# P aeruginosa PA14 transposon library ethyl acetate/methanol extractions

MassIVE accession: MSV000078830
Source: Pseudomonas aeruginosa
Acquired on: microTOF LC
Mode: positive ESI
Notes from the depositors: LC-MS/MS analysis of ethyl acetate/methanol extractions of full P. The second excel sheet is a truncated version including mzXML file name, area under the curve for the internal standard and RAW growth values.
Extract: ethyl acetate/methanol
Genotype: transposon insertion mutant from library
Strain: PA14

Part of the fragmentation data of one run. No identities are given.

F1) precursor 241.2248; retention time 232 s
<moz>159.068 184.076 172.070 158.064 164.025 92.060 185.075 212.944 183.079 198.088 132.072 146.064 175.070 200.094 173.071 186.084</moz>
<I>100 55 29 9 9 8 8 8 7 7 6 6 6 6 6 6</I>

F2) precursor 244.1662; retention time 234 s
<moz>244.169 159.065 172.073 186.059 160.071 242.158 202.084 184.081 188.074 146.056 175.072 222.813 130.061 145.056 121.060 169.084 132.079 161.075 185.081 154.082 176.067</moz>
<I>100 39 24 10 9 9 5 5 4 4 4 3 3 3 3 3 3 3 2 2 2</I>

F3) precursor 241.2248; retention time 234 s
<moz>159.067 184.074 186.065 198.088 185.082 173.077 172.070 217.940 170.055 174.060 215.996 239.251</moz>
<I>100 88 76 47 44 38 37 25 22 17 17 17</I>

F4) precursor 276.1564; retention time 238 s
<moz>175.062 274.174 276.160 159.065 158.058 188.069 146.058 176.074 172.072 202.082 177.906 178.051 157.087 203.089 129.071 147.066 186.093 98.062 118.063 160.033 189.073 130.058 162.067 228.105 199.062</moz>
<I>100 42 35 23 18 18 17 14 13 10 8 8 7 7 7 6 6 6 6 6 5 5 5 5 5</I>

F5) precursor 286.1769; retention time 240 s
<moz>286.178 198.089 184.078 159.067 183.061 202.084 172.075 175.064 162.052 186.053 241.138 160.071 200.102 188.069 158.059 174.053 199.098 176.071 197.080 240.136 194.142 216.099 132.077 196.083 173.093 185.080 200.951 270.183</moz>
<I>100 47 25 22 17 14 12 11 11 10 8 8 8 7 7 6 6 5 5 5 5 4 4 4 4 4 4 4</I>

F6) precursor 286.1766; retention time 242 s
<moz>286.180 198.090 184.075 159.066 185.078 175.061 226.124 158.060 183.067 160.072 162.055 172.073 199.098 174.058 144.044 188.070 146.061 200.065 268.169 254.165 240.143 202.085 186.060 176.070 270.189 212.105 167.034 153.071</moz>
<I>100 36 32 25 18 14 13 12 10 10 10 9 9 8 7 7 6 6 6 5 5 5 4 4 4 4 4 4</I>

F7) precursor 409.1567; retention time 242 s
<moz>409.160 262.103 166.031 219.023 288.082 148.112 379.095 289.105</moz>
<I>100 12 12 9 9 7 6 5</I>

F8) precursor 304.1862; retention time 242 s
<moz>286.182 175.062 172.072 287.189 158.055 214.098 304.186 186.057 148.073 174.051 146.056 199.058 284.177 159.067 160.073 212.098 302.170 256.172 201.087 299.013 149.138 176.083 184.080 198.088 187.059 203.080 288.190 244.166</moz>
<I>100 21 17 16 13 13 13 12 10 9 9 9 9 8 8 8 8 7 7 7 7 7 7 6 6 6 6 6</I>

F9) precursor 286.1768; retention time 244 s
<moz>286.177 198.090 184.073 175.064 186.051 158.055 172.075 159.068 162.055 199.094 160.071 268.170 183.072 212.104 176.072 185.082 170.058 145.056 226.115 146.056 171.070 214.093 174.054 202.087 168.082 196.085 163.063 173.082</moz>
<I>100 63 47 20 20 17 15 13 11 11 10 10 9 9 9 8 8 7 7 7 6 5 5 5 4 4 4 4</I>

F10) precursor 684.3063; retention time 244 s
<moz>409.161 410.162 411.157 429.253 427.182 442.440 282.163 269.032 426.774</moz>
<I>100 33 11 5 5 5 5 5 4</I>

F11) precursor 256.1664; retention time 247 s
<moz>175.063 186.056 159.065 172.071 184.078 185.085 188.063 146.060 189.078 147.067 168.082 202.091 142.063 210.079 133.048 173.077 160.073 162.047 198.088 201.069 75.052 130.073 200.074 217.150 121.103 174.063</moz>
<I>100 52 38 30 19 18 15 14 14 12 9 9 8 8 7 6 6 6 6 6 5 5 5 5 4 4</I>

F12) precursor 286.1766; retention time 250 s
<moz>286.179 198.089 159.066 184.074 172.075 162.055 186.076 183.066 158.058 175.059 185.082 200.100 188.072 174.058 240.134 160.074 176.071 146.058 212.103 226.121 199.092 145.050 171.066 284.201 196.073 167.075 173.078 187.090</moz>
<I>100 74 59 50 25 21 17 16 16 13 13 11 10 10 10 9 8 7 7 7 6 5 5 5 5 4 4 4</I>

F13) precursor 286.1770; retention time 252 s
<moz>286.178 159.066 198.090 184.075 172.073 158.058 183.065 175.061 162.056 185.081 176.067 188.067 186.083 146.059 199.095 160.069 174.054 226.128 212.108 145.054 156.076 170.059 211.097 173.081 240.144 214.121 130.066 196.081</moz>
<I>100 68 62 43 31 18 18 16 15 15 12 11 10 10 10 9 8 7 6 5 5 4 4 4 4 4 3 3</I>

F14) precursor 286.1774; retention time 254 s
<moz>286.180 159.067 198.090 184.074 186.086 172.075 162.053 183.067 158.060 175.060 240.135 176.069 160.075 212.109 185.081 226.121 174.056 188.069 199.094 146.057 196.076 156.081 197.083 171.070 120.044 130.065 132.045 200.099</moz>
<I>100 73 73 56 27 26 22 19 14 11 11 11 10 10 9 8 8 8 7 7 6 6 6 5 5 5 4 4</I>

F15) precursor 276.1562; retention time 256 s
<moz>175.063 274.182 273.202 147.065 146.061 189.074 188.071 160.069 202.083 159.063 176.066 174.053 186.092 162.052 155.025 117.061</moz>
<I>100 78 21 17 17 14 14 11 11 11 11 7 6 5 4 4</I>

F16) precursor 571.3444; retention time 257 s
<moz>286.179 288.194 287.183 163.063 471.293 289.187 329.098 316.229 332.134 427.143 354.212 185.077 197.075 294.140 172.072 265.240 266.133 278.194</moz>
<I>100 28 10 5 5 5 5 5 5 5 4 4 4 4 4 4 4 4</I>

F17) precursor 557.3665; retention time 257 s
<moz>286.180 270.184 272.200 288.191 287.184 271.179 289.198 184.072 273.206 186.052 394.109 198.088 158.063</moz>
<I>100 46 23 19 11 9 8 6 5 5 4 4 4</I>

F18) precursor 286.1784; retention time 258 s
<moz>286.181 198.091 184.076 159.068 162.055 172.075 185.081 183.068 158.060 199.095 212.107 175.062 240.139 160.071 174.054 146.058 176.070 268.166 226.121 188.068 156.078 130.065 132.044 171.066 202.087 196.074 173.079 197.080</moz>
<I>100 54 42 37 15 15 14 14 10 10 8 7 7 6 6 5 4 4 4 4 4 3 3 3 3 3 3 2</I>

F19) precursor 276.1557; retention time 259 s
<moz>274.183 175.062 276.158 188.068 273.205 202.083 176.069 146.060 147.071 159.068 189.072 128.045</moz>
<I>100 62 28 24 13 11 11 10 10 9 8 4</I>

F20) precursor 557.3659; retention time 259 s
<moz>286.177 270.183 272.193 287.179 288.197 271.188 198.090 273.202 173.127 274.182 297.184 110.073 269.238 292.971 289.193 348.989 269.827 174.059 346.149 555.374 69.069 238.089 263.136 268.175 298.165 226.117 409.246</moz>
<I>100 73 54 39 20 16 9 7 6 6 6 6 6 5 5 5 5 5 5 5 4 4 4 4 4 4 4</I>

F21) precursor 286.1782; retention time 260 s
<moz>159.068 286.179 198.091 184.074 162.053 172.075 186.088 158.059 175.061 199.094 183.067 212.105 156.081 185.081 160.073 176.069 284.196 146.058 240.138 174.056 188.069 173.077 202.082</moz>
<I>100 79 52 51 30 27 27 18 18 15 12 11 10 9 8 7 7 7 6 6 5 5 4</I>

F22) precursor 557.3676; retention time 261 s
<moz>270.184 286.180 272.200 288.194 271.188 287.182 70.069 285.201 289.196 185.085 212.107 284.157 81.071 245.103 260.156 246.282 408.898 232.807 244.126 360.175 447.549 273.199 198.079 431.725</moz>
<I>100 73 72 47 35 13 12 12 11 11 10 9 8 8 7 7 7 7 6 6 6 5 5 5</I>

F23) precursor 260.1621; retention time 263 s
<moz>260.164 175.062 186.056 188.070 147.065 146.056 258.148 176.066 159.066 189.075</moz>
<I>100 51 14 10 9 8 8 6 3 2</I>

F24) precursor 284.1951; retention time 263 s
<moz>159.067 198.092 184.076 284.199 240.137 185.082 172.075 212.107 160.070 175.062 183.067 158.059 174.053 186.060 199.098 226.127 188.070 173.077 146.056 162.060 202.082 268.172 171.065 147.069 176.074 130.063 197.091 182.097</moz>
<I>100 86 68 41 31 31 29 25 21 19 18 17 17 17 16 15 13 13 12 12 12 10 9 6 5 5 5 5</I>

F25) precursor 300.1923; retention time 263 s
<moz>159.067 298.216 172.076 173.077 188.070 214.124 174.055 202.091 158.055 160.078 212.107 162.061 216.097 282.184 175.061 184.080 297.208 294.325 149.013 185.076 131.063 145.048 183.061 186.102 191.055 280.206 157.063 143.074</moz>
<I>100 67 56 29 23 21 19 13 12 12 10 10 10 10 10 9 9 9 8 7 7 7 7 7 7 7 7 6</I>

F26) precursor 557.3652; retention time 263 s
<moz>270.183 288.194 272.200 286.178 289.199 271.190 186.083 284.199 206.922 273.195</moz>
<I>100 57 41 26 19 19 5 5 5 4</I>

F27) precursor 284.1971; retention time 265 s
<moz>159.067 198.090 284.199 184.074 172.076 175.064 162.055 158.059 160.075 146.062 226.127 185.080 199.094 183.068 186.075 240.132 173.080 188.068 130.065 212.107 174.054 176.066 118.063 145.056 187.091 202.093 171.069 161.074</moz>
<I>100 77 71 54 45 26 24 23 20 18 17 16 16 14 14 11 11 11 11 10 10 8 7 7 7 7 7 6</I>

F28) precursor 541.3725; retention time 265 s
<moz>270.184 272.200 271.186 273.203 185.083</moz>
<I>100 72 18 10 4</I>

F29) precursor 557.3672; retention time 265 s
<moz>272.200 270.184 288.194 286.177 284.197 271.186 289.199 273.204 287.186 159.069</moz>
<I>100 99 76 24 17 16 12 11 6 5</I>

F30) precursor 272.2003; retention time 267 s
<moz>272.203 159.068 270.186 172.076 184.075 185.081 160.071 186.089 173.080 168.080 175.062</moz>
<I>100 44 26 20 17 9 5 5 4 3 2</I>

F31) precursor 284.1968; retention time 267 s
<moz>159.068 198.090 284.198 184.074 175.062 172.076 160.076 186.058 162.057 158.059 174.056 185.080 199.097 146.059 183.067 212.103 202.093 240.134 147.066 228.133 188.070 226.117 180.081 176.067 171.078 170.062 200.096 213.107</moz>
<I>100 73 50 43 37 30 22 20 20 19 15 14 13 13 12 12 11 10 10 10 9 8 8 7 7 6 5 5</I>

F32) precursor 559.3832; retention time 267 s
<moz>272.200 288.196 270.184 289.199 273.203 271.188 286.175</moz>
<I>100 86 64 24 23 19 5</I>

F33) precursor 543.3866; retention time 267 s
<moz>272.201 270.185 273.206 271.185</moz>
<I>100 34 15 10</I>

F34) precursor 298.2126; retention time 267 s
<moz>298.216 172.075 159.069 158.058 212.107 160.071 186.093 296.201 162.051 210.093 173.081 198.105 155.072 196.074 282.301 174.084 177.032 185.085 245.103 252.057 183.073 234.015 176.064 225.110 202.045 146.055 293.178 145.048</moz>
<I>100 39 36 21 12 11 11 10 8 6 6 5 5 5 4 4 4 4 4 4 4 4 4 3 3 3 3 3</I>

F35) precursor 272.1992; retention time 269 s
<moz>272.202 159.068 270.186 184.075 172.075 185.081 186.089 160.073 173.079 175.063 168.081 198.089</moz>
<I>100 37 35 20 17 15 6 5 4 4 2 2</I>

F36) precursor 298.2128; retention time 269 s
<moz>298.214 172.075 159.067 160.071 296.204 158.055 186.083 173.081 175.061 184.080 198.090 210.090 161.074 199.097 295.957 212.112 145.056 177.032 211.102 214.093 224.127 240.129 134.940 95.062 188.080 200.102 226.116 255.071</moz>
<I>100 38 35 12 8 7 7 6 4 4 4 4 4 3 3 3 3 3 3 3 2 2 2 2 2 2 2 2</I>

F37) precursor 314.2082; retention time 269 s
<moz>314.210 159.066 172.073 184.073 186.090 216.098 210.092 296.197 197.084 162.057 212.103 312.198 175.056 158.063 199.089 146.055 196.074 240.139 173.093 116.070 272.198 188.076 198.088 230.111 160.073 253.090 174.063 183.069</moz>
<I>100 56 43 41 27 23 22 19 19 16 16 15 15 15 12 11 10 9 9 9 8 8 8 8 7 7 7 7</I>

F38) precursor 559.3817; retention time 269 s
<moz>272.199 288.195 270.184 286.174 271.184 273.209 290.206 298.211 289.200 289.078 190.113 160.073 223.059 405.206</moz>
<I>100 64 43 19 18 14 12 9 8 6 5 5 4 4</I>

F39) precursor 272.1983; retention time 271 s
<moz>272.201 159.068 270.185 184.074 172.075 185.081 186.088 173.080 168.080 175.062 160.071 198.088</moz>
<I>100 46 45 34 18 14 6 5 5 5 5 3</I>

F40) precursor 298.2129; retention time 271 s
<moz>298.215 159.065 172.074 173.082 186.096 296.206 210.085 158.057 185.084 200.099 174.051 224.106 130.065 198.094 199.099 268.164 184.080 186.902 146.063 286.105 215.135 240.138 160.069 177.049 214.117 128.153 227.114 235.059</moz>
<I>100 36 23 9 5 5 5 4 3 3 3 3 3 3 2 2 2 2 2 2 2 2 2 2 2 2 2 2</I>

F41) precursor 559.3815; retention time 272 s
<moz>288.194 272.197 270.187 271.188 286.178 289.197 360.190 445.838 298.223 499.374 137.137 195.103 292.164 339.152 394.159 264.140 344.159 423.107 471.112 199.094 288.331 417.358 232.088 273.234 284.211 290.217 440.323 285.211</moz>
<I>100 85 80 23 22 18 15 11 11 8 8 8 8 7 7 7 7 7 7 7 7 7 6 6 6 6 6 6</I>

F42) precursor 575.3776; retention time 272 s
<moz>288.194 289.202 286.173 399.148 256.183 303.205 272.191 276.272 572.843 226.107 291.076 287.199 217.130 298.264 488.170 115.104 489.876 192.008 345.165 448.372 290.192 301.222 428.276 328.773 553.062</moz>
<I>100 13 12 10 8 8 8 7 7 7 6 6 6 6 6 6 6 5 5 5 5 5 5 5 5</I>

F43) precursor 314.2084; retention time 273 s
<moz>314.213 159.068 172.074 184.075 162.056 175.063 198.085 188.066 296.201 186.088 224.102 185.082 173.081 230.114 240.139 297.197 183.065 238.125 196.078 197.077 160.076 130.071 199.120 132.042 200.102 216.138 226.114 202.091</moz>
<I>100 59 45 34 16 16 15 15 14 12 11 11 9 8 7 7 7 7 6 6 6 6 5 5 5 4 4 4</I>

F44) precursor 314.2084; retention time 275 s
<moz>159.068 184.074 172.076 185.079 162.051 175.062 296.208 198.089 160.071 146.056 183.066 226.134 173.078 210.086 211.100 312.196 188.071 197.082 202.091 224.113 158.057 186.087 200.090 132.065 176.062 196.083 174.051 214.091</moz>
<I>100 86 56 36 21 20 20 19 18 17 16 15 15 15 14 14 13 12 11 11 10 9 9 8 8 7 7 7</I>

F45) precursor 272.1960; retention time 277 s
<moz>272.199 159.067 270.184 184.074 172.075 175.062 185.080 160.072 173.077 168.078 188.071 202.082 198.089 187.056 176.061 174.059 177.046 212.111</moz>
<I>100 39 34 31 20 12 8 6 5 3 3 2 2 2 2 2 2 2</I>

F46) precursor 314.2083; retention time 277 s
<moz>314.211 159.067 184.075 172.074 185.080 196.074 198.092 158.059 160.075 162.053 176.075 175.062 146.059 183.067 186.088 312.198 212.103 216.100 202.084 197.078 173.081 296.202 200.108 155.073 156.082 199.094 226.122 210.094</moz>
<I>100 87 60 51 30 26 23 22 20 20 16 12 11 11 11 10 10 8 7 7 6 6 6 6 6 5 5 5</I>

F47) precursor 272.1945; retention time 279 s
<moz>272.198 159.068 270.186 184.076 172.077 185.082 168.081 186.063 175.062 173.080 160.075 188.066 174.059 156.058 146.058 159.195 171.987 128.067 167.071 177.056 198.093 261.804</moz>
<I>100 44 32 19 19 8 7 7 6 5 5 4 3 3 3 3 2 2 2 2 2 2</I>

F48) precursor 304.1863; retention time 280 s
<moz>175.062 302.211 159.070 188.067 172.072 262.176 286.184 186.094 200.093 212.236 174.059 204.071 258.151 174.986 176.079 187.050 189.061 215.088 146.074 202.091 235.138 242.139 301.244 216.108 287.217 284.168</moz>
<I>100 90 39 26 22 19 18 18 14 14 13 13 13 12 12 12 11 11 10 10 9 9 9 9 9 6</I>

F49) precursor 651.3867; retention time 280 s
<moz>171.137 153.125 135.118 154.130 85.033 189.146 257.102 172.139 275.115 129.050 98.960 111.106 390.108 171.070 235.118 147.064 239.083 201.068 274.200 276.114 293.299 320.186 315.175 323.181 97.055 213.064 79.058 351.196</moz>
<I>100 76 19 17 12 11 11 10 7 6 6 6 6 6 5 5 5 5 5 5 5 5 5 5 5 5 4 4</I>

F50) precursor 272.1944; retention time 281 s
<moz>270.183 159.067 172.073 184.077 186.066 175.062 185.081 146.059 173.083 158.056 145.056 162.055 174.066 229.175 130.065 200.097 168.082 202.082 212.107 144.075 259.191 160.063 169.086 176.068 192.070 235.138 188.067 214.126</moz>
<I>100 78 58 47 34 34 28 13 13 12 10 8 8 7 6 6 6 6 6 5 5 5 5 5 5 5 5 5</I>

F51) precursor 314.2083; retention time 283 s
<moz>314.211 159.066 172.075 175.061 184.076 162.054 158.059 198.090 185.079 188.068 186.085 296.197 146.056 174.053 173.082 160.070 176.073 312.212 183.069 212.111 210.093 214.116 230.123 216.103 240.133 156.077 196.079 161.075</moz>
<I>100 57 40 24 19 17 15 15 13 13 12 12 12 10 9 8 6 5 5 5 4 4 4 4 4 3 3 3</I>
